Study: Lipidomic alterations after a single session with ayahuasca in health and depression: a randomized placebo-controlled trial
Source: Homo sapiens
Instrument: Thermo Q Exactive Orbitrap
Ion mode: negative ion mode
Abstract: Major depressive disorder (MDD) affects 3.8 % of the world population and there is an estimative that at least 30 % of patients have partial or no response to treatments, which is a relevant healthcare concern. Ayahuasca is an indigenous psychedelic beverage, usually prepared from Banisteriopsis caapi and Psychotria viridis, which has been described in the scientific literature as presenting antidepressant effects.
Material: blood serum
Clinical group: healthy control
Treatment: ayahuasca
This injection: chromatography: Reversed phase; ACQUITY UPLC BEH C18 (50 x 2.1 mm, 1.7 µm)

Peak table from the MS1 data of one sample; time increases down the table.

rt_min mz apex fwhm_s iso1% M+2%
1.02 403.1970 7.9e4 7 - -
1.03 136.0166 4.5e5 6 - -
1.03 433.2078 2.6e5 5 - -
1.03 309.1744 2.3e5 5 - -
1.03 125.9000 1.4e5 5 - -
1.03 297.0079 1.3e5 27 - -
1.03 219.0455 1.1e5 5 - -
1.03 654.8081 1.0e5 29 - -
1.03 263.0125 7.9e4 17 - -
1.03 139.0766 7.7e4 7 - -
1.03 313.1294 7.6e4 5 - -
1.03 347.1711 7.4e4 12 - -
1.04 141.0114 4.5e5 13 - -
1.04 274.9717 4.2e5 65 - -
1.04 316.9244 1.5e5 44 - -
1.04 301.1656 1.0e5 11 - -
1.04 459.1427 7.8e4 3 - -
1.04 300.9120 7.7e4 61 - -
1.04 116.9286 7.4e4 10 - -
1.04 290.9055 7.2e4 25 - -
1.06 357.1555 4.1e5 5 20 -
1.06 333.1111 3.2e5 5 23 40
1.06 380.0326 2.5e5 65 - -
1.06 517.2054 2.2e5 5 - -
1.06 181.0094 1.3e5 31 - -
1.06 415.1972 1.2e5 5 - -
1.06 334.9928 9.5e4 48 - -
1.06 389.1817 9.4e4 16 - -
1.06 229.1443 9.1e4 40 - -
1.06 213.1132 8.8e4 27 - -
1.06 357.1918 7.6e4 67 - -
1.07 514.3243 3.1e5 5 33 -
1.07 135.0452 2.6e5 12 - -
1.07 146.0247 2.5e5 8 - -
1.07 144.0453 2.4e5 7 - -
1.07 487.3059 2.3e5 5 - -
1.07 227.1077 9.8e4 6 - -
1.07 237.1495 9.7e4 5 - -
1.07 534.8202 8.8e4 57 - -
1.07 142.9098 7.9e4 22 - -
1.07 360.1305 7.8e4 4 - -
1.08 480.1874 4.1e5 6 27 -
1.08 140.9719 2.2e5 13 - -
1.08 183.1390 1.3e5 9 - -
1.08 139.0231 1.2e5 11 - -
1.08 175.0975 9.4e4 23 - -
1.08 421.2244 9.0e4 4 - -
1.08 262.0697 8.3e4 5 - -
1.08 175.9538 8.1e4 15 - -
1.08 387.2025 7.8e4 30 - -
1.08 225.1496 7.4e4 24 - -
1.08 470.2795 7.3e4 41 - -
1.09 361.1659 3.3e5 5 29 -
1.09 463.1977 1.9e5 6 - -
1.09 176.9493 1.6e5 7 - -
1.09 112.0517 9.9e4 4 - -
1.09 285.1821 8.7e4 4 - -
1.09 301.1295 8.4e4 10 - -
1.09 527.2053 7.3e4 3 - -
1.10 140.9733 1.9e5 10 - -
1.10 353.2000 1.3e5 4 - -
1.10 285.0858 1.2e5 5 - -
1.10 396.1460 1.1e5 7 - -
1.10 875.3829 8.8e4 5 - -
1.10 371.1701 7.5e4 24 - -
1.12 165.0407 1.5e5 7 - -
1.12 393.1718 1.3e5 12 - -
1.12 294.9424 1.0e5 8 - -
1.12 283.0287 8.5e4 33 - -
1.13 769.3360 4.3e5 4 51 41
1.13 237.9495 1.6e5 13 - -
1.13 246.0748 1.6e5 10 - -
1.13 248.0799 1.0e5 26 - -
1.13 431.2286 7.7e4 6 - -
1.13 290.8834 7.2e4 18 - -
1.14 116.0717 4.2e5 8 - -
1.14 141.0116 4.0e5 15 - -
1.14 491.2287 2.4e5 5 38 -
1.14 141.0624 2.1e5 16 - -
1.14 313.1194 2.0e5 5 - -
1.14 343.2279 1.4e5 7 - -
1.14 271.2281 1.3e5 12 - -
1.14 170.0435 8.3e4 7 - -
1.14 171.0663 7.9e4 54 - -
1.15 212.0904 3.8e5 8 - -
1.15 198.0746 1.7e5 7 - -
1.17 150.0018 4.3e5 7 - -
1.17 455.1651 2.4e5 10 - -
1.17 456.1431 1.3e5 4 - -
1.17 429.1243 1.0e5 4 - -
1.17 343.1551 8.9e4 3 - -
1.17 537.3466 8.0e4 13 - -
1.18 315.9271 3.5e5 65 - -
1.18 136.9360 9.0e4 32 - -
1.18 285.2072 7.7e4 32 - -
1.18 293.2124 7.4e4 7 - -
1.18 300.0094 7.2e4 26 - -
1.19 114.0561 2.1e5 5 - -
1.19 227.0648 1.2e5 10 - -
1.19 356.9760 1.0e5 65 - -
1.20 197.1546 1.7e5 9 - -
1.20 295.2279 1.6e5 8 - -
1.20 417.1917 1.4e5 4 - -
1.20 146.9719 1.1e5 27 - -
1.20 127.0512 9.1e4 4 - -
1.21 230.0394 2.3e5 10 - -
1.21 410.1618 1.5e5 7 - -
1.21 407.1871 1.3e5 5 - -
1.21 196.0589 7.9e4 4 - -
1.21 533.2386 7.8e4 5 - -
1.23 835.3918 2.5e5 4 56 -
1.23 505.2444 1.6e5 4 - -
1.23 183.0047 8.5e4 128 - -
1.24 203.0211 8.9e4 16 - -
1.25 477.2492 2.9e5 5 29 -
1.25 144.0277 1.7e5 17 - -
1.25 659.3218 1.6e5 6 44 -
1.25 173.0455 8.4e4 10 - -
1.25 705.3275 8.1e4 4 - -
1.27 695.2993 4.3e5 6 42 42
1.27 172.9658 8.2e4 4 - -
1.27 801.3459 7.3e4 4 - -
1.28 278.0006 2.8e5 65 - -
1.28 189.0129 1.1e5 13 - -
1.28 653.3012 1.0e5 9 - -
1.28 495.1792 8.4e4 4 - -
1.29 140.9736 1.6e5 8 - -
1.30 755.0724 2.5e5 5 68 -
1.30 343.2279 1.6e5 6 - -
1.30 779.0123 7.7e4 3 - -
1.30 275.9713 7.3e4 39 - -
1.31 141.0115 3.6e5 16 - -
1.31 223.1703 1.5e5 7 - -
1.31 519.2597 1.5e5 5 - -
1.33 125.9001 1.3e5 22 - -
1.33 337.2054 1.1e5 4 - -
1.34 319.0338 7.2e4 48 - -
1.35 223.1339 9.2e4 10 - -
1.36 144.0276 1.7e5 7 - -
1.36 775.3694 1.3e5 3 45 -
1.36 223.0282 1.1e5 7 - -
1.36 424.1775 9.2e4 13 - -
1.38 238.9939 1.9e5 13 - -
1.38 270.9349 1.7e5 10 - -
1.38 128.0354 7.5e4 19 - -
1.39 764.3290 1.3e5 6 - -
1.39 352.9381 1.2e5 13 - -
1.39 142.9750 1.2e5 10 - -
1.39 421.2032 1.1e5 7 - -
1.39 585.2850 9.4e4 4 - -
1.39 648.2810 7.6e4 6 - -
1.39 561.1514 7.4e4 4 - -
1.40 761.3543 3.4e5 5 47 -
1.40 408.8788 8.4e4 21 - -
1.40 459.2020 8.3e4 7 - -
1.41 625.1638 2.0e5 5 - -
1.41 330.9017 1.8e5 11 - -
1.41 307.9930 1.8e5 40 - -
1.41 412.9049 1.8e5 24 - -
1.41 402.9998 1.3e5 12 - -
1.41 430.8609 1.1e5 14 - -
1.41 162.9398 9.1e4 14 - -
1.41 111.0200 7.6e4 151 - -
1.43 146.9721 1.1e5 16 - -
1.43 494.9073 8.0e4 13 - -
1.43 374.9199 7.5e4 22 - -
1.43 434.8863 7.5e4 25 - -
1.44 146.9598 1.3e5 11 - -
1.45 200.1737 1.6e5 11 - -
1.45 249.1860 1.0e5 5 - -
1.45 692.1506 8.5e4 4 - -
1.46 141.0114 3.9e5 10 - -
1.46 689.1767 2.9e5 5 27 -
1.46 354.2648 1.4e5 4 - -
1.48 756.1635 8.9e4 4 - -
1.49 1077.5205 1.2e5 7 77 -
1.50 753.1892 2.6e5 5 39 -
1.50 249.1130 8.9e4 5 - -
1.51 413.1966 8.2e4 7 - -
1.54 987.0922 1.6e5 5 59 -
1.54 817.2016 1.5e5 5 - -
1.55 431.1836 2.6e5 5 - -
1.55 499.1716 2.2e5 5 - -
1.55 385.9704 1.2e5 65 - -
1.55 355.1676 9.6e4 5 - -
1.56 467.2861 8.8e4 14 - -
1.56 385.1779 7.8e4 3 - -
1.57 234.1026 1.9e5 5 - -
1.57 129.0193 1.0e5 13 - -
1.59 172.9500 8.7e4 44 - -
1.60 543.2842 8.7e4 65 - -
1.61 229.1444 7.5e4 26 - -
1.62 225.1860 3.2e5 9 22 -
1.62 146.9598 1.2e5 10 - -
1.62 547.2912 7.6e4 4 - -
1.64 701.3333 1.3e5 5 - -
1.64 125.9003 1.0e5 9 - -
1.65 275.2016 1.7e5 5 - -
1.65 575.2868 1.0e5 4 - -
1.65 190.8945 1.0e5 19 - -
1.65 172.9500 7.9e4 15 - -
1.67 329.1606 7.3e4 99 - -
1.70 256.9194 8.8e4 59 - -
1.70 123.0564 7.4e4 37 - -
1.71 125.9001 1.2e5 7 - -
1.71 457.2354 1.1e5 5 - -
1.71 319.2123 8.3e4 3 - -
1.72 469.2840 2.5e5 57 - -
1.72 753.1886 1.3e5 6 - -
1.72 130.9922 1.1e5 12 - -
1.74 140.9737 1.3e5 4 - -
1.74 125.0432 1.1e5 13 - -
1.74 274.8793 8.1e4 39 - -
1.75 293.8911 2.6e5 63 - -
1.75 289.9085 9.0e4 25 - -
1.76 572.8051 1.1e5 25 46 -
1.76 172.9654 8.2e4 5 - -
1.76 376.9439 8.0e4 13 - -
1.77 188.8975 1.6e5 22 - -
1.78 209.9689 4.0e5 52 - -
1.78 365.8886 8.8e4 22 - -
1.78 436.8582 7.2e4 44 - -
1.80 469.8855 1.4e5 21 - -
1.80 373.8976 1.4e5 24 - -
1.80 435.8611 1.2e5 17 - -
1.80 236.9529 9.5e4 48 - -
1.80 1003.4842 8.3e4 4 - -
1.80 448.8462 7.7e4 45 - -
1.81 355.9777 4.3e5 56 - -
1.81 334.8965 1.7e5 39 - -
1.81 371.8682 1.4e5 22 - -
1.81 393.9045 1.3e5 56 - -
1.81 372.8655 1.1e5 31 - -
1.81 512.8384 1.1e5 22 - -
1.81 270.8985 1.0e5 45 - -
1.82 346.8785 2.2e5 27 - -
1.82 817.2016 2.0e5 10 - -
1.82 433.9552 1.4e5 13 - -
1.82 251.2017 1.4e5 8 - -
1.82 295.9203 1.3e5 24 - -
1.82 546.2590 1.2e5 51 37 -
1.82 125.9001 1.0e5 36 - -
1.82 562.3102 8.3e4 8 - -
1.84 494.8279 8.8e4 23 - -
1.85 434.8612 3.8e5 65 - -
1.86 561.3069 1.9e5 10 - -
1.87 240.9454 1.1e5 31 - -
1.89 556.8565 1.5e5 12 - -
1.89 404.8968 9.4e4 5 - -
1.90 478.9339 4.1e5 7 24 -
1.90 127.9964 2.6e5 7 - -
1.90 255.9601 2.3e5 81 25 -
1.90 358.8911 1.5e5 5 - -
1.90 881.2140 1.4e5 9 45 -
1.90 440.8944 1.2e5 5 - -
1.90 660.8409 1.0e5 4 - -
1.90 301.1294 9.3e4 12 - -
1.90 401.2178 8.7e4 10 - -
1.90 518.8712 7.7e4 6 - -
1.90 371.1700 7.3e4 15 - -
1.91 633.0353 4.5e5 3 - -
1.91 455.0137 4.4e5 4 - -
1.91 500.9156 4.3e5 6 29 -
1.91 336.9096 3.9e5 10 20 -
1.91 263.0124 3.1e5 5 - -
1.91 485.0029 3.1e5 4 - -
1.91 537.0162 2.7e5 4 - -
1.91 500.9696 2.6e5 5 - -
1.91 118.9695 2.6e5 8 - -
1.91 280.9788 2.5e5 4 - -
1.91 181.0093 2.0e5 7 - -
1.91 194.9398 1.8e5 12 - -
1.91 129.9758 1.7e5 3 - -
1.91 567.0059 1.5e5 4 - -
1.91 444.9846 1.5e5 4 - -
1.91 664.9210 1.3e5 4 - -
1.91 364.9509 1.3e5 7 - -
1.91 582.9728 1.2e5 5 - -
1.91 497.8895 1.1e5 4 - -
1.91 415.8867 1.1e5 16 - -
1.91 410.9870 9.9e4 4 - -
1.91 522.8973 8.8e4 4 - -
1.92 362.9816 3.3e5 4 - -
1.92 463.0121 3.2e5 5 - -
1.92 282.9481 2.8e5 7 - -
1.92 427.0185 2.5e5 4 - -
1.92 467.3126 2.1e5 10 - -
1.92 604.9554 2.0e5 5 - -
1.92 582.9185 1.8e5 6 - -
1.92 198.9755 1.3e5 10 - -
1.92 509.0213 1.0e5 3 - -
1.92 446.9544 9.6e4 3 - -
1.92 578.8384 9.5e4 6 - -
1.92 364.9782 9.4e4 3 - -
1.92 322.9483 8.5e4 7 - -
1.92 327.0003 8.0e4 21 - -
1.92 418.3253 7.7e4 7 - -
1.92 389.1814 7.4e4 7 - -
1.92 393.1711 7.3e4 16 - -
1.93 200.9451 3.6e5 10 - -
1.93 256.9579 1.8e5 12 - -
1.93 545.0155 1.5e5 4 - -
1.93 578.8931 1.4e5 6 - -
1.93 383.2204 1.3e5 5 - -
1.93 283.0286 1.2e5 12 - -
1.93 168.0026 1.1e5 5 - -
1.93 300.0096 9.2e4 13 - -
1.93 155.0324 8.6e4 10 - -
1.95 496.8900 2.1e5 8 - -
1.95 396.8761 2.0e5 7 - -
1.95 314.9820 1.4e5 13 - -
1.95 146.9718 1.3e5 16 - -
1.95 174.0019 1.3e5 7 - -
1.95 474.9079 1.1e5 10 - -
1.95 560.9366 9.4e4 4 - -
1.95 337.2359 9.3e4 7 - -
1.96 197.9631 3.4e5 10 - -
1.96 230.0281 1.3e5 14 - -
1.96 337.9644 1.1e5 8 - -
1.96 416.8840 8.2e4 13 - -
1.96 616.8231 7.7e4 10 - -
1.96 284.9905 7.5e4 24 - -
1.98 148.9701 2.9e5 263 - -
1.98 231.1753 2.5e5 7 - -
2.00 254.9066 1.1e5 101 - -
2.01 234.1579 2.8e5 7 - -
2.03 123.0564 7.9e4 37 - -
2.05 247.1703 3.1e5 5 - -
2.06 452.8725 9.3e4 58 - -
2.06 172.9500 7.4e4 7 - -
2.10 359.2204 1.5e5 5 - -
2.11 274.9718 3.2e5 86 - -
2.11 131.0614 8.3e4 78 - -
2.12 434.8612 4.4e5 79 - -
2.12 373.2049 7.8e4 7 - -
2.13 140.9716 1.4e5 13 - -
2.15 215.1652 7.8e4 21 - -
2.16 352.9487 1.3e5 40 - -
2.16 146.9717 1.1e5 6 - -
2.16 218.9633 9.9e4 96 - -
2.16 345.1555 7.3e4 73 - -
2.18 310.9565 8.1e4 81 - -
2.19 309.2047 2.0e5 6 - -
2.19 165.0192 7.8e4 25 - -
2.21 323.1894 1.3e5 7 - -
2.21 243.1601 7.8e4 120 - -
2.22 173.0454 8.1e4 50 - -
2.23 112.0016 1.2e5 91 - -
2.23 575.3227 1.0e5 4 - -
2.23 131.0350 7.3e4 82 - -
2.24 409.2359 1.3e5 7 - -
2.26 146.9600 1.2e5 13 - -
2.28 589.3389 1.4e5 7 39 -
2.28 142.9751 1.2e5 10 - -
2.28 408.8790 8.2e4 9 - -
2.29 158.9889 3.0e5 8 - -
2.29 157.9941 1.8e5 7 - -
2.29 238.9939 1.4e5 9 - -
2.29 412.9048 1.4e5 9 - -
2.29 162.9399 9.0e4 10 - -
2.31 330.9018 1.8e5 11 - -
2.31 430.8605 1.2e5 6 - -
2.31 402.9997 9.8e4 9 - -
2.32 141.0118 3.1e5 23 - -
2.32 270.9351 1.5e5 12 - -
2.32 415.3215 8.7e4 6 - -
2.32 229.1444 8.2e4 71 - -
2.37 117.0194 8.3e4 29 - -
2.38 172.9651 7.9e4 15 - -
2.39 300.9121 7.8e4 81 - -
2.40 307.1223 2.2e5 7 - -
2.43 140.9726 1.5e5 16 - -
2.44 332.8839 1.2e5 72 - -
2.45 356.9766 1.0e5 76 - -
2.47 387.2024 8.4e4 95 - -
2.48 335.2204 1.6e5 7 - -
2.48 349.2052 1.5e5 6 - -
2.49 141.0609 1.4e5 10 - -
2.49 129.0194 9.3e4 75 - -
2.50 146.9720 1.1e5 11 - -
2.52 141.0627 1.3e5 16 - -
2.52 293.9455 9.7e4 36 - -
2.52 125.9001 9.7e4 20 - -
2.52 285.2072 7.2e4 57 - -
2.54 494.8280 1.2e5 53 - -
2.55 172.9654 8.1e4 13 - -
2.58 470.8280 9.2e4 67 - -
2.58 253.1445 7.5e4 37 - -
2.59 141.0114 2.9e5 24 - -
2.59 248.0800 8.9e4 16 - -
2.59 172.9500 7.5e4 21 - -
2.63 435.8608 1.3e5 49 - -
2.63 225.1132 8.6e4 35 - -
2.65 146.9720 1.2e5 7 - -
2.65 172.9656 7.6e4 4 - -
2.66 385.2358 1.8e5 7 - -
2.68 399.2207 8.7e4 7 - -
2.69 467.2861 7.2e4 24 - -
2.71 467.3120 1.7e5 5 - -
2.73 141.0630 1.0e5 6 - -
